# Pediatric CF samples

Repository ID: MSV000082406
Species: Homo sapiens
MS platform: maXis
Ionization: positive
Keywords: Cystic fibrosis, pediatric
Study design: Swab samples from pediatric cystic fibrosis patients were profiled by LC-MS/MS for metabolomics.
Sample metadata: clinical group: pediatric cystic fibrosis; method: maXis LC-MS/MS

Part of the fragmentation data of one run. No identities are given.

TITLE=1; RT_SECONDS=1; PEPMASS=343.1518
No.;MZ;I
1;105.0288;100
2;106.0343;11
3;163.0717;22
4;215.0160;5
//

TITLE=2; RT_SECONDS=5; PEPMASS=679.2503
No.;MZ;I
1;243.0965;3
2;337.1032;37
3;338.1055;12
4;365.1338;100
5;366.1370;20
6;367.1471;5
//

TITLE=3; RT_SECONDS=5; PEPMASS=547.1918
No.;MZ;I
1;233.0762;13
2;337.1015;100
3;338.1012;16
4;339.1104;4
//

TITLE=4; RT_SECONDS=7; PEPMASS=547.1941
No.;MZ;I
1;233.0755;12
2;337.1017;100
3;338.1046;16
4;339.1120;3
//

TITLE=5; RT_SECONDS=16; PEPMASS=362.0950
No.;MZ;I
1;85.0225;3
2;97.0228;2
3;127.0349;7
4;145.0463;4
5;158.9914;1
6;163.0608;1
7;185.0386;37
8;191.0363;2
9;200.0399;3
10;203.0492;100
11;219.0142;2
12;221.0609;3
13;261.0236;1
14;263.0589;2
15;347.0945;2
//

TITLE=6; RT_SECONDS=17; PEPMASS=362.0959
No.;MZ;I
1;85.0225;3
2;97.0248;3
3;127.0348;13
4;143.0119;1
5;145.0460;6
6;161.0286;2
7;163.0720;2
8;173.0260;1
9;183.0502;2
10;185.0392;30
11;191.0376;2
12;200.0439;1
13;203.0503;100
14;221.0616;4
15;233.0525;1
16;263.0582;3
17;275.0549;1
18;305.0857;1
19;347.0960;2
//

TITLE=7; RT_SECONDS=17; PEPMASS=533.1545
No.;MZ;I
1;127.0372;17
2;127.0840;8
3;145.0467;25
4;155.0773;8
5;183.0458;7
6;184.0450;7
7;191.0378;7
8;192.0496;7
9;200.0403;23
10;209.0478;19
11;245.0444;6
12;255.0647;6
13;263.0608;5
14;264.0751;21
15;272.0635;57
16;273.0789;74
17;274.0835;13
18;275.0555;6
19;281.0681;100
20;282.0810;5
21;291.0408;7
22;321.0441;6
23;337.1041;32
24;338.1061;13
25;351.0588;9
26;353.0505;5
27;354.1046;33
28;355.1074;6
29;362.0941;81
30;363.0941;9
31;365.0977;18
32;399.0802;11
33;409.2309;6
34;425.1136;16
35;426.1130;5
36;441.0979;9
//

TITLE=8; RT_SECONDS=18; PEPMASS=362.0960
No.;MZ;I
1;85.0231;2
2;97.0246;2
3;99.0409;1
4;105.0281;3
5;109.0251;2
6;127.0360;19
7;128.0365;1
8;145.0455;8
9;161.0272;1
10;163.0713;5
11;183.0486;1
12;185.0389;27
13;191.0354;1
14;200.0423;2
15;203.0498;100
16;204.0492;1
17;219.0116;1
18;221.0595;3
19;261.0276;1
20;263.0581;2
21;347.0915;2
//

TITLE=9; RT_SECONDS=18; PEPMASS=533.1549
No.;MZ;I
1;85.0239;3
2;127.0326;4
3;127.0818;5
4;145.0460;21
5;183.0494;9
6;191.0339;11
7;192.0528;14
8;200.0423;25
9;209.0474;11
10;218.0528;4
11;245.0566;4
12;255.0688;5
13;261.0362;6
14;263.0516;7
15;264.0740;29
16;272.0630;43
17;273.0790;50
18;274.0790;16
19;279.0321;4
20;281.0682;100
21;282.0685;5
22;307.0667;4
23;321.0482;6
24;337.1025;16
25;353.0431;4
26;353.0824;7
27;354.1082;38
28;355.1096;12
29;362.0948;67
30;365.1006;8
31;367.0883;3
32;399.0821;5
33;425.1146;14
34;427.1157;4
35;441.0863;9
36;442.1021;3
//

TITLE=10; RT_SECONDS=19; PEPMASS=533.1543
No.;MZ;I
1;85.0245;2
2;127.0321;2
3;145.0446;9
4;146.0505;3
5;163.0579;2
6;191.0363;8
7;192.0492;5
8;193.0531;2
9;200.0395;15
10;201.0568;3
11;209.0442;3
12;255.0690;6
13;263.0269;3
14;263.0624;8
15;264.0744;21
16;265.0714;4
17;272.0622;31
18;273.0811;57
19;274.0815;11
20;279.0402;5
21;281.0318;2
22;281.0696;100
23;282.0714;7
24;293.0737;3
25;321.0551;4
26;337.1015;14
27;354.1062;32
28;355.1065;8
29;362.0946;52
30;363.0952;8
31;365.0938;5
32;399.0774;3
33;425.1140;10
34;426.1154;5
35;441.0929;5
36;455.1209;4
//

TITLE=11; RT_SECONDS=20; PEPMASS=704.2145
No.;MZ;I
1;127.0342;2
2;145.0463;6
3;163.0567;11
4;180.0844;2
5;198.0944;1
6;259.0790;2
7;281.0684;2
8;289.0867;3
9;307.1001;1
10;325.1115;12
11;326.1151;2
12;343.1218;4
13;360.1488;8
14;361.1517;1
15;362.0954;22
16;363.0984;2
17;365.1036;100
18;366.1080;8
19;533.1567;2
20;533.6544;1
//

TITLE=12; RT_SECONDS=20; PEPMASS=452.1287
No.;MZ;I
1;99.0413;4
2;127.0331;10
3;145.0461;12
4;167.0153;3
5;174.0412;6
6;182.0338;7
7;183.0463;8
8;191.0363;30
9;192.0523;13
10;200.0417;42
11;201.0434;3
12;203.0344;6
13;209.0465;9
14;233.0482;7
15;245.0453;5
16;249.0238;4
17;257.0465;3
18;261.0282;7
19;263.0583;24
20;264.0754;7
21;272.0647;36
22;273.0802;28
23;274.0769;3
24;276.0607;3
25;279.0355;13
26;281.0681;100
27;282.0686;3
28;291.0352;3
29;293.0732;5
30;305.0645;3
31;321.0489;9
32;335.0009;3
33;362.0966;36
34;363.0979;3
35;399.0832;7
36;441.0878;12
//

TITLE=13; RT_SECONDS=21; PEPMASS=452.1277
No.;MZ;I
1;127.0355;7
2;145.0450;9
3;161.0247;5
4;182.0258;6
5;183.0494;6
6;184.0522;5
7;191.0339;42
8;192.0526;12
9;200.0411;25
10;209.0439;6
11;218.0539;5
12;245.0511;15
13;249.0212;5
14;261.0272;5
15;263.0590;15
16;272.0634;41
17;279.0386;10
18;281.0706;100
19;282.0666;4
20;283.0643;7
21;293.0672;6
22;321.0446;8
23;362.0936;25
24;363.0974;5
25;381.0735;6
26;399.0792;8
27;441.0907;13
//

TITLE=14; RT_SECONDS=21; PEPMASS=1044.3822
No.;MZ;I
1;145.0466;10
2;163.0574;23
3;180.0860;2
4;198.0887;2
5;259.0765;5
6;277.0867;2
7;289.0915;11
8;307.0999;5
9;325.1122;31
10;326.1155;5
11;327.1127;3
12;343.1215;26
13;344.1257;4
14;360.1469;90
15;361.1493;4
16;362.0914;15
17;363.1003;2
18;364.0947;3
19;365.1026;100
20;366.1063;4
21;381.0918;2
22;533.1526;22
23;533.6531;6
24;534.1503;3
25;704.2120;3
26;705.1864;5
27;707.2209;2
//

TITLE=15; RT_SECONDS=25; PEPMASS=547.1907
No.;MZ;I
1;163.0692;2
2;200.0439;3
3;233.0773;13
4;272.0628;3
5;337.1026;100
6;338.1035;23
7;339.1078;3
8;365.1038;5
//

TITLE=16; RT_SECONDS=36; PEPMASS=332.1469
No.;MZ;I
1;105.0289;74
2;105.0636;2
3;106.0324;4
4;149.0559;100
5;150.0594;13
//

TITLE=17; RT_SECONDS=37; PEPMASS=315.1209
No.;MZ;I
1;105.0284;76
2;106.0326;14
3;149.0555;100
4;150.0616;7
5;197.0112;5
//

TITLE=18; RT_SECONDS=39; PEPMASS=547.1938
No.;MZ;I
1;233.0756;11
2;337.1027;100
3;338.1054;21
4;339.1086;4
//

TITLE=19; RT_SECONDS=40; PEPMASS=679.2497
No.;MZ;I
1;163.0710;2
2;337.1021;50
3;338.1067;5
4;339.1159;2
5;365.1342;100
6;366.1372;22
7;367.1412;3
//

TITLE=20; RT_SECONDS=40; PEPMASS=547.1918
No.;MZ;I
1;233.0757;12
2;234.0773;2
3;337.1043;100
4;338.1087;15
//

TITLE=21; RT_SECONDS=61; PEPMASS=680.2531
No.;MZ;I
1;129.0520;1
2;243.0986;2
3;337.1012;62
4;338.1034;14
5;339.1190;1
6;350.2234;1
7;365.1336;100
8;365.2489;1
9;366.1369;27
10;366.1899;2
11;367.1378;3
12;368.1428;1
//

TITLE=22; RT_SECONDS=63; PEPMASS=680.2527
No.;MZ;I
1;337.1028;56
2;338.1062;11
3;339.1067;2
4;340.1090;2
5;350.1177;1
6;365.1349;100
7;366.1395;33
8;367.1418;3
//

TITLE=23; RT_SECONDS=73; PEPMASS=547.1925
No.;MZ;I
1;104.8659;2
2;143.0163;1
3;151.0321;1
4;175.1141;2
5;224.9451;1
6;233.0750;13
7;235.0780;1
8;282.0168;1
9;326.9938;2
10;333.4137;1
11;337.1029;100
12;337.8141;1
13;338.0594;2
14;338.1072;17
15;339.1042;2
16;343.8592;1
17;346.0269;1
18;351.9166;1
19;377.0182;1
20;389.0406;1
21;392.9901;1
22;427.0871;1
23;450.9047;1
24;510.6994;1
//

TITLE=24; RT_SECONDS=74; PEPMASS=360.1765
No.;MZ;I
1;77.0296;2
2;95.0433;3
3;98.9719;4
4;105.0294;100
5;105.0622;2
6;106.0343;11
7;131.0138;3
8;150.0627;3
9;160.0173;3
10;161.0265;3
11;163.0718;26
12;163.1099;3
13;163.1344;2
14;164.0770;3
15;167.9906;2
16;175.0208;2
17;176.9062;2
18;193.0715;2
19;223.0959;2
20;240.0744;3
21;240.9114;2
22;250.9851;3
23;278.0720;2
24;296.2078;3
25;319.2366;2
26;331.2118;5
27;333.2414;7
28;334.2449;2
29;349.2127;3
//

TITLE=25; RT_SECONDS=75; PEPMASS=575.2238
No.;MZ;I
1;203.0423;5
2;215.0319;5
3;233.0788;19
4;234.0824;5
5;243.0947;8
6;244.0958;5
7;261.0290;8
8;261.1084;43
9;262.1074;14
10;291.0446;5
11;321.0742;5
12;337.1029;96
13;338.1093;19
14;339.1218;9
15;342.9758;5
16;343.0477;4
17;348.9688;5
18;355.0090;8
19;365.0313;4
20;365.1329;100
21;365.2191;6
22;366.1366;21
23;367.8283;4
24;371.0464;5
25;382.9305;6
26;417.0801;4
27;435.0839;6
28;446.7732;8
29;450.0764;4
30;450.1205;8
31;479.0357;6
32;499.2055;6
33;522.8990;7
//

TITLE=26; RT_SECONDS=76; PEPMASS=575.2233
No.;MZ;I
1;171.0006;5
2;203.0506;4
3;225.0702;5
4;233.0528;3
5;233.0790;6
6;243.0877;4
7;259.0829;8
8;261.1078;30
9;262.1049;7
10;274.8845;3
11;282.9501;5
12;284.9855;5
13;337.0293;4
14;337.1007;100
15;338.1031;16
16;344.9164;4
17;351.0553;5
18;352.8222;5
19;365.1350;100
20;366.1335;22
21;367.1186;3
22;397.0472;3
23;437.0789;4
24;441.0339;4
25;488.5290;4
//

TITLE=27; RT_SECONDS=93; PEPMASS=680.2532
No.;MZ;I
1;264.8895;1
2;337.1013;53
3;338.1033;8
4;339.1107;1
5;365.1337;100
6;366.1360;27
7;367.1425;3
//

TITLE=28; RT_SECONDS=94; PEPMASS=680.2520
No.;MZ;I
1;243.0936;2
2;337.1030;50
3;338.1058;11
4;365.1326;100
5;366.1362;18
6;366.3568;1
7;367.1397;3
//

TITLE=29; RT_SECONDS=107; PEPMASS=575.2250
No.;MZ;I
1;120.9530;5
2;149.0546;4
3;160.9851;4
4;233.0700;5
5;249.0404;3
6;256.8749;4
7;261.1068;56
8;262.1158;14
9;283.9847;5
10;309.0213;7
11;312.0522;7
12;337.1018;52
13;337.6661;3
14;338.0978;6
15;351.0556;5
16;355.8668;3
17;365.1341;100
18;366.1418;24
19;386.9871;4
20;394.9008;5
21;400.8744;4
22;407.0620;3
23;435.0894;12
24;443.0425;5
25;534.8193;4
26;555.0328;6
27;572.9465;3
//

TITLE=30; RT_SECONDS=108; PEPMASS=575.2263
No.;MZ;I
1;141.0823;4
2;179.0198;4
3;233.0726;9
4;261.1014;24
5;287.9812;7
6;293.9934;4
7;317.2175;4
8;331.0045;6
9;332.9290;4
10;337.0637;4
11;337.1078;82
12;337.1943;6
13;337.6704;4
14;338.1038;8
15;365.1363;100
16;365.1960;4
17;366.1359;26
18;377.0822;5
19;432.9668;7
20;454.1553;4
21;458.0073;4
22;462.1419;5
23;462.9553;4
//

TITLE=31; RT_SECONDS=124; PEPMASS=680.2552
No.;MZ;I
1;163.0683;1
2;241.1010;1
3;243.0978;2
4;337.1030;65
5;338.1041;8
6;365.1342;100
7;366.1361;20
8;367.1381;4
9;516.3551;1
//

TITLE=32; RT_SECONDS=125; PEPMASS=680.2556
No.;MZ;I
1;336.1443;1
2;337.1021;43
3;338.1044;7
4;339.1077;2
5;365.1341;100
6;366.1368;14
7;367.1326;2
8;368.1466;1
//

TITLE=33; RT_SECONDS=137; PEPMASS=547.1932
No.;MZ;I
1;134.9822;2
2;199.0596;2
3;203.0454;2
4;217.0443;2
5;233.0709;12
6;234.0706;2
7;253.1279;2
8;334.9750;2
9;337.1015;100
10;338.1036;21
11;339.1075;2
12;349.0357;2
13;365.1420;3
14;409.0517;2
15;417.1194;2
16;420.0782;3
17;422.9126;2
18;429.0508;2
19;456.5165;2
//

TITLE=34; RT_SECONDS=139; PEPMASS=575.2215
No.;MZ;I
1;190.9145;5
2;203.0510;4
3;220.9557;7
4;233.0749;12
5;243.1044;5
6;261.1043;41
7;271.0810;5
8;283.0209;5
9;301.0083;8
10;319.0027;5
11;335.2466;6
12;337.0508;5
13;337.1009;71
14;338.1121;23
15;365.1328;100
16;366.1347;26
17;367.1610;4
18;383.1429;6
19;389.0532;6
20;401.0916;4
21;412.4627;4
22;416.9652;5
23;430.9754;5
24;432.9196;6
25;434.9462;6
26;453.0439;5
27;488.2859;4
28;515.2264;5
//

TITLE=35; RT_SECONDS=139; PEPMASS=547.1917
No.;MZ;I
1;149.0619;2
2;164.9153;2
3;233.0748;11
4;236.0901;2
5;236.9891;2
6;293.0586;2
7;294.8718;2
8;295.1199;2
9;301.1250;2
10;325.9600;3
11;337.1026;100
12;337.1674;4
13;338.1059;20
14;339.1173;4
15;355.8794;2
16;422.0955;2
17;431.0522;2
18;440.1234;3
19;444.0975;2
//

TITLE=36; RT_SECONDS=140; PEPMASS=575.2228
No.;MZ;I
1;183.1653;3
2;233.0786;8
3;234.0782;3
4;243.0928;4
5;250.8050;4
6;261.1065;37
7;285.0649;3
8;304.9202;5
9;317.1000;4
10;318.0375;3
11;321.2106;4
12;337.0450;5
13;337.1030;39
14;338.0743;4
15;338.1067;9
16;339.1156;5
17;350.0354;3
18;365.1332;100
19;366.1390;18
20;435.0991;5
21;438.9507;4
22;444.8763;3
23;448.7442;4
24;517.3257;3
25;573.0797;4
//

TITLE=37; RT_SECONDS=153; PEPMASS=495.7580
No.;MZ;I
1;86.0922;5
2;105.0270;5
3;127.0804;11
4;153.0275;5
5;155.0784;4
6;156.0765;5
7;162.0780;5
8;173.0798;5
9;185.0784;10
10;229.1954;4
11;231.0967;4
12;250.9272;4
13;276.9369;4
14;280.0377;5
15;292.0807;6
16;295.0997;4
17;321.1129;4
18;337.1040;100
19;338.1044;37
20;339.1206;5
21;365.1417;9
22;370.1974;6
23;370.9726;6
24;373.0673;5
25;392.2381;4
26;417.0053;5
27;418.7230;19
28;418.9494;5
29;419.9915;7
30;443.4399;7
31;459.1069;5
32;467.1846;6
33;481.1767;5
34;493.1813;5
35;494.1936;7
36;495.7647;8
//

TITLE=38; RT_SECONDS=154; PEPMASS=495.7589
No.;MZ;I
1;127.0816;26
2;155.0762;32
3;181.0790;3
4;185.0735;4
5;239.0706;3
6;244.1295;9
7;245.0242;3
8;310.1123;4
9;314.0487;3
10;321.1914;3
11;336.0806;3
12;337.1024;100
13;337.2818;3
14;338.1070;21
15;339.1010;4
16;345.1057;5
17;354.6921;4
18;361.6770;7
19;367.1526;3
20;370.1964;3
21;371.6945;3
22;376.0903;3
23;383.2113;3
24;418.7126;10
25;418.7472;5
26;419.2153;3
27;419.7182;4
28;430.0867;3
29;437.2094;4
30;451.4994;4
31;459.0907;4
32;467.2342;5
33;467.7403;6
34;479.0720;4
35;487.2378;4
36;491.2979;4
//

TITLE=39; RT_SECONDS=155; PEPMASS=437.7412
No.;MZ;I
1;70.0603;8
2;98.0555;15
3;126.0508;16
4;127.0836;47
5;129.0967;24
6;130.0477;7
7;155.0782;100
8;156.0815;9
9;169.0951;7
10;180.9811;7
11;186.1159;18
12;195.1079;29
13;225.0580;8
14;244.1279;52
15;252.1335;19
16;275.0700;7
17;282.0813;6
18;283.1758;42
19;286.1224;7
20;304.8493;9
21;312.1765;21
22;312.6740;11
23;314.1211;8
24;322.1372;7
25;337.1024;11
26;339.2298;6
27;347.9971;7
28;351.1363;7
29;357.6847;10
30;360.6991;16
31;361.2109;10
32;361.9725;8
33;380.2240;52
34;381.2273;16
35;417.0081;8
36;432.1525;9
//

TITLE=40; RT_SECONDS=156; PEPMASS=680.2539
No.;MZ;I
1;337.1030;47
2;338.1055;9
3;365.1335;100
4;366.1364;23
5;367.1389;4
6;368.1406;1
7;416.0837;1
8;551.1947;1
//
